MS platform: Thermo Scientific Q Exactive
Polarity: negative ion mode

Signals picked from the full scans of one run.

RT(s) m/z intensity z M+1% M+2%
80 122.025 2.3e5 - - -
104 235.954 3.4e5 - - -
112 273.127 6.3e5 2 25 -
113 325.167 4.3e5 - - -
113 298.943 3.7e5 - - -
113 259.112 2.7e5 2 25 -
113 321.044 2.4e5 - - -
114 649.126 3.4e5 1 40 -
114 666.060 6.3e5 1 46 16
114 422.230 5.0e5 1 13 -
114 106.041 3.3e5 - - -
114 217.977 3.1e5 - - -
114 349.242 2.9e5 - - -
115 240.914 1.4e6 1 7 67
115 321.211 8.4e5 - - -
115 498.931 2.9e5 - - -
115 325.668 2.7e5 - - -
115 332.174 1.5e6 2 45 -
115 489.278 7.5e5 1 33 8
115 337.206 6.5e5 1 21 -
115 239.997 4.7e5 - - -
115 305.050 2.9e5 - - -
115 736.138 2.5e5 1 56 -
116 279.164 7.5e5 - - -
116 665.356 3.5e5 1 46 -
116 367.231 2.5e5 - - -
116 323.190 2.2e5 - - -
116 179.038 7.2e5 - - -
116 307.195 4.2e5 1 18 -
116 381.231 3.9e5 1 23 -
116 339.000 2.4e5 1 22 -
116 459.231 2.3e5 1 31 -
116 401.201 4.8e5 1 22 -
116 243.032 4.5e5 - - -
116 310.178 4.0e5 - - -
116 354.204 2.7e5 - - -
116 425.258 2.3e5 1 27 -
117 339.401 2.7e5 - - -
117 353.201 1.4e6 - - -
118 353.216 6.1e5 1 24 -
118 250.145 5.3e5 - - -
118 637.360 4.2e5 1 38 -
118 281.060 3.0e5 - - -
118 239.086 2.2e5 - - -
118 665.391 2.1e5 - - -
118 475.289 2.1e5 - - -
118 249.150 7.4e5 1 17 -
118 535.284 3.4e5 - - -
118 318.158 3.1e5 - - -
118 417.211 1.1e6 1 28 -
118 299.149 1.1e6 - - -
118 387.185 7.9e5 1 27 -
118 314.168 5.2e5 - - -
118 183.011 5.1e5 - - -
118 342.199 3.2e5 - - -
118 315.137 2.9e5 - - -
118 369.136 2.8e5 - - -
119 299.159 3.6e5 - - -
119 359.154 2.3e5 - - -
119 323.169 1.0e6 1 21 -
119 373.169 6.7e5 - - -
119 337.185 6.1e5 1 27 -
120 172.991 1.2e6 1 8 6
120 397.227 7.5e5 - - -
120 651.376 3.8e5 - - -
120 263.165 3.5e5 - - -
120 623.345 3.1e5 - - -
120 269.122 3.8e5 1 18 -
120 182.010 2.6e5 - - -
120 403.195 2.4e5 - - -
120 253.966 1.0e6 2 20 -
120 483.170 6.3e5 1 27 -
120 385.131 6.1e5 1 22 -
120 283.138 5.6e5 - - -
120 311.345 5.5e5 1 17 -
120 325.373 5.2e5 - - -
120 441.253 4.0e5 1 24 -
121 309.154 9.7e5 - - -
121 865.503 9.1e5 1 52 22
121 295.138 5.5e5 1 21 -
121 328.184 5.3e5 - - -
121 307.159 4.9e5 1 19 -
121 504.946 4.3e5 1 24 77
121 308.120 4.1e5 2 34 -
121 261.150 2.9e5 - - -
121 276.112 2.7e5 - - -
121 339.004 2.1e5 - - -
121 316.117 4.7e5 2 35 -
121 311.338 2.3e5 - - -
122 316.135 3.1e5 - - -
122 157.901 2.3e5 - - -
122 234.065 3.0e5 - - -
122 226.916 1.7e6 1 7 -
122 106.041 4.3e5 - - -
122 235.098 3.0e5 - - -
123 221.046 4.3e5 - - -
123 275.169 4.1e5 - - -
123 321.174 1.6e6 1 17 -
123 230.013 7.1e5 1 11 -
123 314.975 6.9e5 - - -
123 193.087 5.0e5 - - -
123 277.185 3.8e5 1 21 -
123 228.913 3.2e5 - - -
123 296.120 2.1e5 - - -
124 268.998 3.5e5 - - -
124 398.336 2.8e5 - - -
124 315.073 2.7e5 - - -
124 299.078 1.4e6 1 14 -
124 106.041 3.3e5 - - -
124 223.134 1.3e6 1 14 -
124 195.030 4.9e5 - - -
124 432.222 1.4e6 1 23 -
124 293.631 1.1e6 2 36 -
124 551.268 4.2e5 - - -
124 299.095 4.1e5 - - -
124 221.118 3.1e5 - - -
124 247.083 2.7e5 - - -
124 216.034 2.5e5 - - -
126 283.083 1.4e6 1 15 -
126 285.615 1.1e6 2 27 -
126 291.615 7.8e5 2 31 -
126 169.014 4.1e5 - - -
126 239.014 2.5e5 - - -
126 292.623 1.7e6 2 34 -
126 207.066 3.5e5 - - -
126 217.018 2.6e5 - - -
126 408.222 2.5e5 - - -
127 203.002 3.7e5 - - -
127 193.051 1.2e6 1 12 -
128 262.096 1.2e6 2 35 -
128 280.613 3.5e5 2 35 -
128 313.275 2.6e5 - - -
128 278.607 1.1e6 2 32 -
128 511.183 7.3e5 - - -
128 553.284 4.3e5 1 36 -
128 519.149 2.9e5 - - -
128 525.199 2.1e5 - - -
128 179.035 1.2e6 1 12 -
128 280.623 8.8e5 2 38 -
129 239.129 9.0e5 - - -
129 261.088 2.2e5 - - -
129 411.348 5.2e5 - - -
129 184.001 5.0e5 - - -
129 559.168 4.0e5 - - -
129 339.182 3.9e5 - - -
129 483.152 1.5e6 1 27 8
129 256.086 5.1e5 2 28 -
129 254.080 4.8e5 2 32 -
129 361.151 2.3e5 - - -
129 512.186 2.2e5 - - -
130 242.070 9.8e5 2 26 -
130 257.213 5.4e5 - - -
130 450.302 3.6e5 - - -
130 121.066 2.4e5 - - -
130 166.059 2.3e5 - - -
130 474.302 2.2e5 - - -
130 469.136 3.1e5 - - -
130 280.062 2.1e5 - - -
130 235.062 2.9e5 - - -
131 172.025 3.1e5 - - -
131 285.244 2.3e5 - - -
131 247.072 1.4e6 2 31 -
131 240.065 4.2e5 - - -
131 817.503 2.9e5 1 47 -
131 199.007 2.4e5 - - -
131 248.201 2.2e5 - - -
131 185.028 2.2e5 - - -
131 495.152 2.1e5 - - -
132 271.228 8.9e5 - - -
132 163.487 2.9e5 - - -
132 793.503 2.7e5 - - -
132 369.301 1.1e6 - - -
132 220.049 4.3e5 - - -
132 285.062 4.0e5 - - -
132 795.518 2.2e5 - - -
133 213.012 1.4e6 - - -
133 137.024 9.7e5 - - -
133 416.317 6.1e5 - - -
133 441.322 5.8e5 - - -
133 473.165 5.6e5 - - -
133 291.160 5.1e5 - - -
133 465.431 4.7e5 1 31 -
133 428.318 3.5e5 - - -
133 339.217 3.4e5 - - -
133 551.468 2.6e5 - - -
133 301.628 2.2e5 - - -
133 367.358 7.2e5 - - -
133 414.305 3.4e5 - - -
133 324.116 2.6e5 - - -
133 283.244 1.4e6 1 24 -
133 181.087 1.1e6 - - -
133 402.301 9.9e5 - - -
133 353.343 6.2e5 - - -
133 427.306 4.7e5 - - -
133 426.302 4.6e5 - - -
133 440.318 3.9e5 - - -
133 361.312 3.3e5 - - -
133 93.035 3.0e5 - - -
133 272.232 2.4e5 - - -
134 394.333 8.0e5 - - -
134 213.041 5.5e5 - - -
134 327.465 5.5e5 - - -
134 342.237 3.2e5 - - -
134 370.305 2.9e5 - - -
134 387.275 2.5e5 - - -
134 409.369 2.4e5 - - -
134 415.271 2.3e5 - - -
134 409.237 3.6e5 - - -
134 307.120 3.0e5 - - -
134 452.383 2.3e5 - - -
134 295.610 1.7e6 2 30 -
134 327.461 8.9e5 1 25 -
134 327.001 5.6e5 - - -
134 351.327 5.1e5 - - -
134 659.505 4.2e5 - - -
134 300.620 3.6e5 - - -
134 315.181 3.2e5 - - -
134 479.411 3.2e5 - - -
134 273.099 3.0e5 - - -
134 483.370 2.8e5 - - -
134 201.113 2.8e5 - - -
134 285.135 2.6e5 - - -
134 353.161 2.4e5 - - -
134 368.361 2.3e5 - - -
134 390.250 2.1e5 - - -
134 277.145 1.2e6 - - -
134 423.221 9.5e5 - - -
134 335.296 9.5e5 - - -
134 392.317 7.8e5 - - -
134 509.421 7.0e5 - - -
134 268.092 3.7e5 - - -
134 403.305 3.4e5 - - -
134 637.519 3.1e5 - - -
134 359.135 2.8e5 - - -
134 439.270 2.7e5 - - -
134 360.201 2.6e5 - - -
134 225.077 2.2e5 - - -
134 427.270 2.1e5 - - -
135 215.165 1.4e6 - - -
135 382.332 1.2e6 1 22 -
135 359.296 1.1e6 1 30 -
135 437.364 1.0e6 - - -
135 325.217 7.5e5 - - -
135 325.311 7.4e5 - - -
135 363.210 6.4e5 - - -
135 206.033 6.0e5 - - -
135 299.223 5.3e5 - - -
135 171.012 5.2e5 - - -
135 459.345 4.3e5 - - -
135 345.155 4.2e5 - - -
135 551.431 4.0e5 - - -
135 465.395 3.9e5 - - -
135 241.145 3.6e5 - - -
135 367.249 3.4e5 - - -
135 481.426 3.4e5 - - -
135 455.339 3.1e5 - - -
135 469.343 3.1e5 - - -
135 357.302 3.1e5 - - -
135 287.114 3.1e5 - - -
135 400.279 3.0e5 - - -
135 401.182 3.0e5 - - -
135 295.119 3.0e5 - - -
135 495.406 2.9e5 - - -
135 507.406 2.7e5 - - -
135 497.421 2.7e5 - - -
135 339.145 2.5e5 - - -
135 287.186 2.5e5 - - -
135 315.145 2.4e5 - - -
135 333.280 1.7e6 1 29 -
135 368.317 1.4e6 1 29 -
135 395.353 1.3e6 - - -
135 169.087 1.3e6 - - -
135 283.119 1.2e6 - - -
135 657.487 8.2e5 1 45 -
135 223.098 7.5e5 - - -
135 327.010 6.8e5 - - -
135 451.379 6.8e5 - - -
135 341.161 3.6e5 - - -
135 785.498 3.1e5 - - -
135 342.247 3.0e5 - - -
135 783.483 2.8e5 - - -
135 367.176 2.5e5 - - -
135 411.203 2.3e5 - - -
135 745.502 2.3e5 - - -
135 373.223 2.1e5 - - -
135 423.349 1.1e6 1 36 -
135 635.505 6.5e5 - - -
135 407.317 6.0e5 - - -
135 187.061 4.4e5 - - -
135 281.103 3.3e5 - - -
135 371.244 2.9e5 - - -
135 397.187 2.7e5 - - -
135 365.207 2.6e5 - - -
135 259.083 2.6e5 - - -
135 353.233 2.6e5 - - -
135 76.016 2.3e5 - - -
136 399.221 1.2e6 - - -
136 322.184 7.7e5 - - -
136 469.390 6.4e5 - - -
136 523.400 4.3e5 - - -
136 523.436 3.3e5 - - -
136 429.213 3.1e5 - - -
136 287.078 2.7e5 - - -
136 455.375 5.7e5 - - -
136 509.385 5.6e5 - - -
136 510.425 3.8e5 - - -
136 341.296 3.4e5 - - -
136 115.921 3.3e5 - - -
136 589.519 1.5e6 1 34 -
136 303.437 1.3e6 - - -
136 633.489 1.0e6 1 53 -
136 323.295 7.2e5 - - -
136 243.197 5.8e5 - - -
136 610.492 4.9e5 - - -
136 629.457 4.8e5 - - -
137 613.521 1.6e6 1 41 -
137 493.390 5.7e5 - - -
137 263.131 4.8e5 - - -
137 135.971 3.5e5 - - -
137 232.024 3.2e5 - - -
137 345.290 2.6e5 - - -
137 246.008 1.4e6 - - -
137 284.417 1.3e6 - - -
137 156.996 1.3e6 - - -
137 337.275 6.4e5 - - -
137 385.236 5.9e5 - - -
137 73.250 5.1e5 - - -
137 247.171 4.2e5 - - -
137 389.159 4.0e5 - - -
137 427.161 2.6e5 - - -
137 229.181 1.1e6 - - -
137 377.236 9.5e5 - - -
137 255.359 8.9e5 - - -
137 511.400 6.3e5 - - -
137 615.535 5.7e5 - - -
137 581.551 5.2e5 - - -
137 295.082 4.8e5 - - -
137 208.976 4.4e5 - - -
137 261.076 4.0e5 - - -
137 112.972 2.9e5 - - -
137 93.035 2.3e5 - - -
138 609.488 1.3e6 - - -
138 451.343 1.0e6 - - -
138 257.067 9.6e5 - - -
138 283.631 8.8e5 - - -
138 367.322 7.5e5 - - -
138 593.552 7.4e5 - - -
138 389.182 7.3e5 - - -
138 192.017 6.7e5 - - -
138 465.359 5.8e5 - - -
138 142.958 5.2e5 - - -
138 344.244 5.1e5 - - -
138 443.302 2.6e5 - - -
138 255.080 1.2e6 - - -
138 319.242 9.7e5 - - -
138 591.536 8.4e5 1 35 -
138 293.249 8.0e5 - - -
138 315.233 7.5e5 - - -
138 231.051 7.2e5 - - -
138 273.062 6.4e5 - - -
138 70.943 2.3e5 - - -
138 215.056 2.2e5 - - -
138 303.070 1.5e6 - - -
138 327.110 1.3e6 - - -
138 282.901 9.6e5 - - -
138 448.138 9.1e5 - - -
138 194.906 7.5e5 - - -
138 515.305 7.4e5 - - -
138 320.169 5.8e5 - - -
138 325.094 5.6e5 - - -
138 383.135 5.4e5 - - -
138 243.051 5.2e5 - - -
138 249.186 4.2e5 - - -
138 259.232 3.9e5 - - -
138 96.960 3.2e5 - - -
138 399.202 3.2e5 - - -
138 201.077 2.9e5 - - -
138 388.156 1.6e6 - - -
138 284.120 1.2e6 3 82 -
138 345.282 1.2e6 - - -
138 156.963 1.2e6 - - -
138 315.110 1.0e6 - - -
138 199.025 9.8e5 - - -
138 525.489 9.3e5 - - -
138 584.476 8.9e5 - - -
138 469.353 8.5e5 - - -
138 225.113 7.8e5 - - -
138 242.076 7.0e5 - - -
138 437.327 6.6e5 - - -
138 379.286 6.3e5 - - -
138 495.333 6.1e5 - - -
138 185.082 6.0e5 - - -
138 466.193 5.0e5 - - -
138 507.368 2.3e5 - - -
139 538.493 1.6e6 - - -
139 403.197 1.6e6 - - -
139 467.338 1.1e6 - - -
139 553.520 1.1e6 - - -
139 446.328 1.0e6 - - -
139 481.353 8.2e5 - - -
